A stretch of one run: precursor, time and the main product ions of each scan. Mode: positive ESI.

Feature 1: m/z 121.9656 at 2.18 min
mz,intensity
121.9648,999
80.9408,94
79.0588,82
107.9468,38

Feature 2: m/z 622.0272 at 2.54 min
mz,intensity
622.0289,999
557.9990,115
351.9520,104
540.0099,97
243.9390,88
477.9862,81
195.0634,70
197.9885,70
476.0021,70
175.0427,68
248.9786,68
290.9399,68
529.9453,68
203.9883,63

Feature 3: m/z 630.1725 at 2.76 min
mz,intensity
303.0846,999
630.1689,441
476.1136,336
177.0562,184
449.1494,172
465.1401,172
304.0859,161
153.0172,144
85.0278,142
331.1000,125
378.0584,111
503.0877,105
612.1915,102
359.0501,96

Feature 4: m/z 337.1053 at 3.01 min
mz,intensity
337.1028,999
209.0027,150
267.0286,140
272.8702,140
326.0232,125
335.1834,100
195.8758,85
123.0800,80
252.9705,80
334.2225,60

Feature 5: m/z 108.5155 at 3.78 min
mz,intensity
87.0018,999
77.0030,765
99.9498,723
96.0080,531
80.9314,276

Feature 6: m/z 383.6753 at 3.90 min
mz,intensity
383.6774,999
139.9832,170
279.1459,161
254.0236,157
209.0325,153
375.7144,148
232.9782,135
277.9983,135
303.1268,135
203.8728,122
130.0635,118
310.1111,113
326.1379,105
345.1862,105

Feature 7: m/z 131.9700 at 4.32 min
mz,intensity
121.9658,999
108.0082,35

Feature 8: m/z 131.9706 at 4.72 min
mz,intensity
121.9661,999
131.9730,132
115.0223,110
115.9615,110
123.9722,110
122.0301,88
99.0051,73
107.9397,62
105.9447,55

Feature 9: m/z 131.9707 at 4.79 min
mz,intensity
121.9643,999
110.0253,122
123.9605,78
121.9382,66
82.9279,53
103.9391,53

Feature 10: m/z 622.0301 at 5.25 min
mz,intensity
622.0319,999
539.9990,187
558.0176,105
477.9934,100
540.9880,98
245.9395,82
127.0057,80
310.0181,75
373.8973,75
183.9459,66
211.9545,66
313.1982,64
393.9538,62
332.9506,57

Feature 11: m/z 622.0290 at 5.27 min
mz,intensity
622.0245,999
292.9284,114
331.9627,91
414.2990,86
477.9908,86
558.0081,86
290.9229,77
354.9351,77
520.0197,77
581.3738,63
227.8811,61
394.0080,58
508.3838,58
267.0400,56

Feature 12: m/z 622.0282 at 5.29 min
mz,intensity
622.0273,999
477.9882,278
351.9552,90
540.0178,85
415.3219,80
413.9753,78
265.9499,76
287.9427,76
542.7706,71
575.4315,71
331.9606,68
204.0634,66
404.8080,66
375.9723,63

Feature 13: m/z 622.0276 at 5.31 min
mz,intensity
622.0316,999
245.9394,186
540.0107,165
311.9418,103
582.9159,87
593.6365,75
265.9516,69
477.8757,69
222.9438,67
526.4772,65
312.9272,63
502.5584,59
371.0660,54
289.9436,52

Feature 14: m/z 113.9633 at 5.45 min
mz,intensity
113.9634,999
90.9438,300
91.0004,219
107.9602,111
103.0074,88
109.9399,85
104.9994,73

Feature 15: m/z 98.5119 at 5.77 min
mz,intensity
96.0091,999
87.0028,951
97.0105,590
87.9377,193
90.9466,180

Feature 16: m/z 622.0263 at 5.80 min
mz,intensity
622.0305,999
540.0084,104
245.9427,73
360.8702,73
554.0409,73
289.9520,69
551.2064,69
185.9527,64
254.9277,62
391.9807,60
308.9401,54
186.0146,52
247.9340,52
243.9417,50

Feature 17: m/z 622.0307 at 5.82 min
mz,intensity
622.0313,999
455.9801,129
540.0070,129
558.0086,113
323.1465,106
316.9834,95
331.9432,95
586.4797,90
225.9328,82
280.0002,77
394.8235,77
287.0528,70
371.9722,70
269.9414,67

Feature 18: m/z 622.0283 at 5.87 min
mz,intensity
622.0331,999
540.0193,137
333.9406,121
499.7949,99
282.9410,81
338.2696,78
392.0258,78
167.9464,72
275.0059,72
287.9564,72
245.9389,70
207.9988,67
610.9609,67
286.0496,62

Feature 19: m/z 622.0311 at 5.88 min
mz,intensity
622.0318,999
540.0056,202
181.9501,107
455.9828,101
471.2706,98
584.9897,98
353.9426,90
329.9782,84
245.9422,81
228.9010,72
167.9391,66
229.0768,66
407.7357,66
470.9806,66

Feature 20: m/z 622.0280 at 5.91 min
mz,intensity
622.0316,999
540.0113,213
232.9180,102
247.9390,95
457.3774,87
245.9430,85
291.9401,85
289.9792,82
562.3671,74
127.0064,69
412.3734,69
518.9447,69
246.9906,67
329.9551,67

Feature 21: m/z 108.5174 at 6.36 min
mz,intensity
86.0059,999
98.0119,839
77.9989,803
90.9099,589
96.0078,535
87.0021,500
80.9310,482
98.0542,303

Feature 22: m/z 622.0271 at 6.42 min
mz,intensity
622.0314,999
245.9419,144
540.0032,124
246.9103,119
241.9465,99
470.0123,99
603.4703,90
101.0961,85
482.8153,85
362.8323,79
208.9246,76
558.0221,76
226.9170,73
164.8685,68

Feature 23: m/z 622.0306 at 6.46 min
mz,intensity
622.0251,999
289.9450,208
455.9910,171
337.1103,112
577.7297,102
344.0043,96
540.0099,96
349.9646,93
243.9350,84
565.9858,84
285.9507,81
313.9390,81
272.9325,78
379.1281,74

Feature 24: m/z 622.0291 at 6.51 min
mz,intensity
622.0294,999
540.0057,111
292.9553,101
611.1665,98
557.9805,95
595.1470,95
569.4530,85
458.1755,82
322.0016,79
331.9553,79
378.9546,79
97.9907,76
174.0961,76
191.0573,73

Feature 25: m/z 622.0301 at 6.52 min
mz,intensity
622.0317,999
540.0010,132
499.4899,103
321.9139,94
499.0250,91
488.8492,88
534.9914,79
390.9409,76
436.4292,76
155.9734,73
243.9280,73
177.0342,68
267.9390,68
374.9612,68

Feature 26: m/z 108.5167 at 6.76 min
mz,intensity
87.0041,999
95.9988,459
98.0170,368
74.9307,299
77.9988,264
99.9478,253
90.9489,207
87.0482,149

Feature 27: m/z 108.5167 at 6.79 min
mz,intensity
87.0030,999
96.0074,714
98.0150,485
98.9855,457
104.0173,342

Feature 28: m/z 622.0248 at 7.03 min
mz,intensity
622.0230,999
549.1142,128
541.0037,114
569.9503,114
167.9406,110
228.9059,110
288.9543,107
222.9019,96
245.9347,92
539.9372,92
559.3329,92
571.6737,92
238.9400,89
232.9798,85

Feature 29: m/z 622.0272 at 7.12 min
mz,intensity
622.0331,999
540.0159,173
287.9483,142
475.9984,142
247.9342,128
516.5629,125
422.9810,108
331.9607,104
232.9897,94
253.8040,94
518.8544,94
316.9349,90
393.9753,90
161.0079,87

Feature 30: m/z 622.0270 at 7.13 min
mz,intensity
622.0291,999
245.9356,165
540.0039,126
549.2759,97
566.4381,97
318.1074,82
457.0940,82
362.9272,79
168.9736,76
289.9463,76
479.5481,76
109.0597,73
385.7436,73
311.9450,68

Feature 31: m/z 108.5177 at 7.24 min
mz,intensity
95.0119,999
87.0047,880
80.9351,525
86.0059,491
82.9330,339
98.9493,339

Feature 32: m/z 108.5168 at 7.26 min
mz,intensity
88.9505,999
99.9476,856
77.9972,820
86.0109,820
87.0026,820
82.9289,749
90.9018,571
96.0081,571

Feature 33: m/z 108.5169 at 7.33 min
mz,intensity
87.0030,999
98.0133,329
99.0171,248
86.0039,235
97.0289,235
99.9500,181
80.9298,174
96.0094,161
76.9996,127

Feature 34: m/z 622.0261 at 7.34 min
mz,intensity
622.0310,999
243.9405,185
541.0997,152
422.8292,147
285.0697,138
468.3929,133
539.9993,133
402.3604,128
343.3940,124
438.7094,124
236.8606,114
537.3257,114
369.9336,109
195.0230,105

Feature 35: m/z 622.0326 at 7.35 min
mz,intensity
622.0242,999
288.9297,121
499.3826,107
299.0669,100
255.1533,89
291.9450,89
454.3241,89
467.3709,87
461.3673,84
241.8905,73
214.1613,71
467.9867,66
260.8583,63
469.4786,63

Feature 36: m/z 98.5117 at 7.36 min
mz,intensity
87.0044,999
96.0080,485
77.9988,295
80.9385,295
87.1031,124

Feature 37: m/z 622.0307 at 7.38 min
mz,intensity
622.0302,999
444.8389,124
377.1605,114
496.0470,110
445.8544,100
168.9713,94
313.3607,94
203.9778,84
477.9969,84
362.9831,80
533.3051,77
225.9341,74
277.1815,74
394.7656,74

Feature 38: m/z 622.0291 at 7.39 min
mz,intensity
622.0321,999
540.0001,194
333.9290,164
228.8965,143
312.0716,131
434.9720,122
352.9557,114
289.9746,110
354.9235,110
423.4201,110
289.9493,101
420.1868,101
264.9362,97
346.8647,97

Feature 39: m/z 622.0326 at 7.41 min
mz,intensity
622.0305,999
449.9750,152
331.9676,118
509.9937,105
473.3445,102
342.8762,99
183.9602,96
208.9589,96
461.8662,96
452.8183,87
348.1736,84
289.9567,81
410.8695,81
540.0201,81

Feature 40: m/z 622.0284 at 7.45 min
mz,intensity
622.0258,999
540.0004,122
245.9345,87
503.7847,85
393.9772,74
391.9926,72
151.9788,68
558.0120,63
415.9781,59
620.3530,59
341.8969,57
509.8245,57
352.9431,55
309.9579,50

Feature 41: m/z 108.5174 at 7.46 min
mz,intensity
98.0160,999
87.0053,845
96.0088,845
98.9377,492
77.9871,338
86.0056,338
98.0451,230
90.9024,200

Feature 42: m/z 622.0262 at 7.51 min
mz,intensity
622.0295,999
267.9363,173
268.9909,139
112.9919,122
209.9397,122
325.0146,122
329.9933,122
352.9610,122
603.7459,114
465.8674,110
540.0089,110
330.9350,105
458.9866,105
228.9026,101

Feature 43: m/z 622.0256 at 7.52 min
mz,intensity
622.0244,999
527.8370,128
246.9363,125
540.0267,125
411.9933,116
477.9855,98
279.8980,86
249.9022,82
256.9725,82
397.8988,82
316.8046,79
269.9410,73
306.8408,73
419.2829,73

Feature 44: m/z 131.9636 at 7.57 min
mz,intensity
121.9660,999
131.9630,140
118.0352,54
107.9455,47
80.9318,43
123.9627,39
113.9422,35
103.9400,33

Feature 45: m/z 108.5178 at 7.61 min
mz,intensity
87.0034,999
98.0130,783
88.0246,409
105.0145,307
90.9385,272
86.0071,261
99.9496,170
96.1051,125

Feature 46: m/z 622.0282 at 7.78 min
mz,intensity
622.0283,999
518.5068,124
462.0221,106
420.1490,102
239.1852,98
285.9524,98
287.0069,98
511.4363,98
539.9843,94
268.9311,90
542.0101,90
228.9728,87
393.9779,87
417.7783,87

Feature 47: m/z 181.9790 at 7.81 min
mz,intensity
159.9680,999
157.9382,280
141.9217,201
141.9610,189
158.0115,189
157.9703,136
162.0503,136
163.9645,127
117.9575,123
153.0893,123
177.9793,123
164.9892,115
160.9604,111
181.9761,103

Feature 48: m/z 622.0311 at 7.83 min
mz,intensity
622.0333,999
229.9167,200
571.1981,191
540.0109,146
185.9897,142
444.1309,121
366.0981,112
393.9523,112
456.8121,112
284.1216,96
477.9799,96
230.9254,92
355.2194,92
311.9499,87

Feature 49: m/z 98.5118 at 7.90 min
mz,intensity
87.0035,999
96.0083,865
86.0059,343
95.0103,261
78.9947,209
81.9974,209
88.0217,209

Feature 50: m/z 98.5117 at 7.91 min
mz,intensity
87.0049,999
96.0127,876
88.0046,483

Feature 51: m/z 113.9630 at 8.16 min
mz,intensity
113.9620,999
90.9486,641
91.0013,450
103.0099,441
104.0096,433
100.0069,416
98.9924,275
81.9935,216
107.9365,216

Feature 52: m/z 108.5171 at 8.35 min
mz,intensity
87.0052,999
77.9967,803
86.0061,627
98.9496,392
98.1193,294

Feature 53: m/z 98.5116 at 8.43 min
mz,intensity
78.0000,999
96.0108,587
86.9986,387
97.0088,275

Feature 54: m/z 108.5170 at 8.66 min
mz,intensity
87.0044,999
107.0162,913
96.0082,828
89.0073,742
98.0130,742
98.9616,657

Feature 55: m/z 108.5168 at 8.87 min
mz,intensity
87.0036,999
86.0066,644
98.0126,300
98.9494,278
96.1110,122

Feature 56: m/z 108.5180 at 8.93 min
mz,intensity
87.0034,999
96.0124,420
97.0262,214
80.9406,127
98.9474,127
100.0369,111

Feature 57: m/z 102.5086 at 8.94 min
mz,intensity
91.0008,999
88.0245,589
100.0049,571
79.0167,500
101.0034,428
86.9914,392
100.9370,303

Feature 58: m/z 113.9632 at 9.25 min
mz,intensity
113.9628,999
91.9991,964
91.0004,928
103.0093,740
100.0071,681
111.0132,564
100.9428,435
102.0043,423
86.9928,411
89.9490,411
104.0068,317
93.0018,294
90.0015,270
90.9511,247

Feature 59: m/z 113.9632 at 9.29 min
mz,intensity
113.9623,999
91.9996,842
100.0023,674
91.0025,595
103.0074,584
104.0046,393
82.9961,236
90.9481,168

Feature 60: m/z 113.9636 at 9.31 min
mz,intensity
100.0066,999
91.0014,911
103.0108,526
113.9651,446
90.9478,432
91.9999,405
104.0077,223
81.9970,216
82.9938,196
94.0097,196
89.9407,135

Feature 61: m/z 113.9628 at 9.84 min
mz,intensity
90.9995,999
103.0101,712
101.9970,356
111.0201,339
91.9963,243
92.9977,200
103.1081,200
103.9459,200
91.9608,182

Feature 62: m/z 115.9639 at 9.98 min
mz,intensity
91.9981,999
101.0049,562
82.9936,266
115.9606,161
102.0011,156
95.0043,151
96.0022,151
105.0091,146
87.9909,135
74.9356,120
93.0019,120
107.9452,95
108.9488,95

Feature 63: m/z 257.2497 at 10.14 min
mz,intensity
257.2503,999
155.0949,109
159.9369,100
236.1468,100
245.1566,91
119.0118,88
85.1020,82
99.1207,79
181.0101,79
153.9597,76
160.9590,76
195.0152,76
103.0722,73
171.1377,73

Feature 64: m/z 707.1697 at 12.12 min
mz,intensity
707.1616,999
371.1003,253
299.0529,247
333.2715,194
85.0990,188
290.9304,188
263.0927,176
119.0010,159
583.7939,153
505.4188,147
296.1822,141
324.8073,141
363.2092,141
419.1880,141

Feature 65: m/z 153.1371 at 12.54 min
mz,intensity
121.9646,999
123.9635,700
153.1373,481
131.9628,270
146.9778,261
133.9608,202
144.9814,184
144.9419,60
95.0596,55
108.9755,49
109.9579,35
116.0057,33

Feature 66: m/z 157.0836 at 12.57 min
mz,intensity
121.9653,999
144.9816,265
157.0830,201
131.9626,194
123.9643,179
146.9787,135
97.0983,60
152.0742,51
133.9561,47
123.9439,31

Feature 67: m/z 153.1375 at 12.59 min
mz,intensity
121.9660,999
153.1383,662
123.9658,639
133.9583,319
144.9816,319
131.9597,148
146.9774,121
146.9371,92
105.9558,74
103.9557,71
122.9660,71
134.9622,68
144.9532,59
133.0750,53

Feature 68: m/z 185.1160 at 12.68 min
mz,intensity
185.1160,999
163.9860,253
161.9703,141
148.9764,107
143.9580,102
172.9992,63
114.9590,56
132.9643,54
139.9734,51
140.9958,41
173.9894,39
162.9918,34

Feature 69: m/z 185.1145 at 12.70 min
mz,intensity
185.1149,999
163.9886,245
179.9780,191
162.9959,162
114.9450,105
125.0584,94
133.9738,90
161.9673,87
165.1464,83
155.9830,79
163.9639,79
168.9240,79
167.0816,76
172.9794,72

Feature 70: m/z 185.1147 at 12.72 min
mz,intensity
185.1123,999
114.9553,178
173.9787,154
116.9728,130
132.9651,125
162.9913,125
118.9706,96
115.9626,86
163.9879,86
160.9914,82
143.9426,77
131.9622,67
144.9665,53

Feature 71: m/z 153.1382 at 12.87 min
mz,intensity
121.9661,999
123.9630,564
153.1370,519
133.9593,244
146.9780,185
122.9661,117
131.9580,111
87.9753,72
144.9827,37

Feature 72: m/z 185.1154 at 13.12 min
mz,intensity
185.1143,999
161.9684,266
163.9668,138
144.9763,132
158.9707,105
163.9949,84
171.9558,81
114.9540,75
133.9726,66
162.9707,66
162.9907,66
179.9802,63
181.9750,51
122.9600,45

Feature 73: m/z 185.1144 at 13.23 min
mz,intensity
185.1140,999
162.9912,184
114.9563,135
132.9678,125
163.9902,118
144.9179,93
179.9818,76
117.9822,66
145.9480,54
161.9675,54
131.0197,49
143.9551,49
162.0076,49
116.9493,47

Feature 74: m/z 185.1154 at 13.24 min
mz,intensity
185.1149,999
161.9700,245
179.9803,168
163.9876,143
162.9911,100
114.9507,89
148.9631,64
115.9623,60
132.9639,57
140.9950,53
144.9823,51
171.1569,47
121.9721,45
164.9844,43

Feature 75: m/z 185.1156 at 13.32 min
mz,intensity
185.1143,999
163.9896,202
172.9885,148
132.9644,140
114.9557,120
161.9826,85
104.0073,77
140.9935,74
148.9598,63
127.0477,60
163.9689,60
117.9816,51
143.9588,48

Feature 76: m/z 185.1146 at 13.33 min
mz,intensity
185.1177,999
162.9848,158
160.9803,104
159.9229,101
86.0406,98
125.9651,92
163.9638,89
143.9583,85
117.9766,70
167.0598,70
127.9782,63
115.9643,60
163.9860,60
164.1117,57

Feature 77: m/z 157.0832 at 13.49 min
mz,intensity
121.9646,999
123.9641,712
131.9591,318
157.0827,269
144.9803,157
97.0648,112
128.0824,112
146.9777,94
131.9249,72
133.9567,67

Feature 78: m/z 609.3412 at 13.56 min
mz,intensity
609.3337,999
607.2830,108
607.5645,108
606.2680,86
85.1020,83
262.9979,80
607.6953,80
351.1226,74
215.9862,66
251.9015,63
310.8616,63
432.1885,63
177.1304,60
185.8901,60

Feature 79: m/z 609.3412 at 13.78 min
mz,intensity
609.3393,999
607.3980,93
221.1186,53
323.8817,44
588.6516,44
252.1655,42
348.2303,42
566.5612,42
123.0824,40
211.0451,40
422.8369,40
283.1153,38
351.1751,38
357.1538,36

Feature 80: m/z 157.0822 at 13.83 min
mz,intensity
121.9652,999
123.9636,384
157.0830,307
144.9788,173
134.9564,131
150.9794,118
123.9168,106
124.9598,99
131.9654,86
151.0811,77
133.9282,64
133.9604,64
153.1346,51
139.9500,48

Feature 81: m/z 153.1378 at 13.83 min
mz,intensity
153.1367,999
152.9220,120

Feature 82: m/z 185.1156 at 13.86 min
mz,intensity
185.1161,999
163.9877,253
162.9950,221
179.9794,113
161.9706,102
140.9928,96
145.9534,73
171.9816,67
173.9709,64
121.9570,58
143.9479,58
114.9532,38

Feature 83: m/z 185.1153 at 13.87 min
mz,intensity
185.1152,999
161.9724,248
162.9892,138
179.9771,116
163.9875,107
172.9866,99
163.9655,79
159.0064,65
166.0581,62
143.9511,59
133.9776,56
145.1085,54
132.9549,48
150.9783,48

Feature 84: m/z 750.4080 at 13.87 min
mz,intensity
709.3826,999
711.3796,410
710.3882,347
712.3656,152
694.3503,150
693.3560,131
487.1784,85
219.0962,64
271.0724,64
695.3539,56
181.0824,55
387.2093,54
471.1487,51
331.1542,49

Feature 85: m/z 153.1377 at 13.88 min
mz,intensity
153.1383,999
109.9297,107

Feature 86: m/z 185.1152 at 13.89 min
mz,intensity
185.1150,999
161.9664,169
143.9585,67
163.9891,61
127.9418,55
92.9464,51
110.9388,47
162.9936,45
173.9861,43
141.9800,39
160.9498,35
114.9547,33
162.9732,31
140.9954,28

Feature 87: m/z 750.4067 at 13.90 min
mz,intensity
709.3845,999
710.3893,399
711.3774,271
693.3484,155
712.3871,121
694.3553,111
695.3398,63
653.3190,59
441.2233,45
175.1136,43
489.1848,43
695.3839,41
219.0923,37
251.0820,37

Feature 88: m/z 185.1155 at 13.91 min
mz,intensity
185.1162,999
161.9693,169
163.9872,97
178.0818,77
114.9439,72
116.0784,69
116.9721,64
163.0133,64
176.9518,61
121.9624,58
122.9604,58
148.9789,58
171.9779,58
145.9533,55

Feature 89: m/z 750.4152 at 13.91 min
mz,intensity
709.3848,999
710.3887,507
693.3541,290
711.3857,281
694.3509,125
712.3776,124
709.4589,85
695.3510,84
332.2175,68
632.4268,62
693.4092,62
331.1552,60
451.1248,56
679.3193,53

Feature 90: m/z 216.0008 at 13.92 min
mz,intensity
173.9901,999
87.9773,334
193.0047,201
215.9998,197
149.9697,106
171.0940,106
175.9843,102
159.9784,94
157.0863,87

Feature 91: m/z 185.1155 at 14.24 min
mz,intensity
185.1165,999
163.9863,268
161.9658,98
114.9545,85
139.9897,85
162.9972,85
150.9827,72

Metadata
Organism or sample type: Citrus sinensis
Mass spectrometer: maXis 4G
Strain: Valencia orange
Material: leaf
Extract: ethanol
Title: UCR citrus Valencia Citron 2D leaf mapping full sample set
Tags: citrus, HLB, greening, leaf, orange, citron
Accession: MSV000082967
